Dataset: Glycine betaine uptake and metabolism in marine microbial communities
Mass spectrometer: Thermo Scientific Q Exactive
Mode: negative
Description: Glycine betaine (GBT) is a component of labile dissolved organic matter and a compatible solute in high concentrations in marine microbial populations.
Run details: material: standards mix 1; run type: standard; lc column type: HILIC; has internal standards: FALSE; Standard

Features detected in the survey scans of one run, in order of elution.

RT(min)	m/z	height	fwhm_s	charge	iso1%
9.21	293.1761	1.9e5	8	-	-
9.21	256.0595	1.0e5	6	-	-
9.22	61.0174	7.0e5	9	-	-
9.22	60.8695	4.1e5	6	-	-
9.22	138.0187	1.1e5	11	-	-
9.22	100.0029	9.2e4	15	-	-
9.24	123.9010	3.1e5	31	-	-
9.24	346.8720	2.1e5	21	-	-
9.24	348.8699	2.0e5	16	-	-
9.24	60.9788	1.9e5	6	-	-
9.24	72.9919	1.2e5	18	-	-
9.25	150.0664	1.4e5	17	-	-
9.27	163.0617	2.6e5	5	-	-
9.27	82.0286	2.4e5	21	-	-
9.27	164.0346	1.9e5	19	-	-
9.27	95.0239	1.4e5	16	-	-
9.27	125.8989	1.3e5	9	-	-
9.30	88.0028	1.7e5	99	-	-
9.30	80.9156	1.4e5	10	-	-
9.30	242.0410	1.1e5	5	-	-
9.32	116.9274	7.7e5	65	-	-
9.32	115.0753	4.0e5	91	-	-
9.32	76.9688	3.4e5	16	-	-
9.32	114.9351	2.5e5	15	-	-
9.33	202.0481	3.3e5	9	-	-
9.33	72.0079	1.4e5	17	-	-
9.35	91.0209	2.9e5	81	-	-
9.36	115.0390	1.8e5	29	-	-
9.36	182.0314	1.6e5	12	-	-
9.36	141.0005	8.8e4	13	-	-
9.38	129.0911	1.7e5	86	-	-
9.39	60.8696	6.0e5	13	-	-
9.41	132.0557	6.9e5	6	-	-
9.41	91.0290	5.1e5	4	-	-
9.41	145.0510	4.0e5	9	-	-
9.41	92.0242	3.0e5	11	-	-
9.41	131.0353	2.4e5	8	-	-
9.41	163.0617	2.3e5	8	-	-
9.41	105.0446	2.2e5	9	-	-
9.41	123.0553	2.2e5	17	-	-
9.41	150.0664	2.1e5	8	-	-
9.41	227.8767	2.1e5	20	-	-
9.41	99.0188	1.9e5	14	-	-
9.41	130.0400	1.9e5	5	-	-
9.41	157.0114	1.8e5	18	-	-
9.41	147.0666	1.7e5	7	-	-
9.41	95.0239	1.5e5	8	-	-
9.43	60.9782	2.2e5	30	-	-
9.43	61.0273	2.0e5	7	-	-
9.43	87.0076	1.8e5	22	-	-
9.43	220.0073	1.7e5	9	-	-
9.43	303.0585	1.1e5	5	-	-
9.44	121.0508	5.3e5	6	-	-
9.44	136.0506	2.3e5	6	-	-
9.44	87.0188	1.8e5	29	-	-
9.46	89.0232	1.5e5	41	-	-
9.46	293.0493	1.3e5	7	-	-
9.47	256.2363	1.2e5	58	-	-
9.49	166.0536	7.7e5	80	-	-
9.49	199.1699	1.5e5	58	-	-
9.49	189.0774	1.0e5	8	-	-
9.50	114.0549	7.9e5	12	-	-
9.50	60.9566	2.7e5	34	-	-
9.50	68.0130	1.8e5	8	-	-
9.52	137.0331	2.0e5	10	-	-
9.52	61.0105	1.2e5	7	-	-
9.53	60.8695	5.3e5	8	-	-
9.53	203.0921	1.6e5	9	-	-
9.53	191.0556	9.8e4	9	-	-
9.55	339.9044	3.5e5	20	-	-
9.56	129.0183	5.9e5	12	-	-
9.56	102.0549	1.5e5	10	-	-
9.56	162.9593	9.0e4	8	-	-
9.60	834.1347	4.7e5	21	-	-
9.60	116.9334	1.9e5	105	-	-
9.60	293.1762	1.8e5	64	-	-
9.60	140.9646	1.4e5	9	-	-
9.61	109.0396	6.2e5	5	-	-
9.61	134.0350	1.5e5	8	-	-
9.63	114.9351	2.6e5	26	-	-
9.63	85.0283	2.1e5	19	-	-
9.63	427.5484	1.6e5	9	-	-
9.63	216.0878	1.1e5	6	-	-
9.64	61.0042	2.2e5	12	-	-
9.64	227.8736	2.1e5	32	-	-
9.64	80.0105	1.8e5	47	-	-
9.66	61.0022	4.3e5	5	-	-
9.66	171.1383	1.8e5	69	-	-
9.66	186.0200	1.1e5	6	-	-
9.67	257.3721	4.0e5	23	3	45
9.67	157.1226	4.0e5	43	-	-
9.67	143.1068	2.4e5	138	-	-
9.67	213.0731	1.6e5	6	-	-
9.69	71.0126	6.4e5	13	-	-
9.69	100.0393	1.3e5	18	-	-
9.70	92.0494	1.4e5	36	-	-
9.75	109.0396	8.5e5	6	-	-
9.75	145.0511	6.1e5	5	-	-
9.75	91.0290	6.1e5	5	-	-
9.75	120.0556	5.8e5	5	-	-
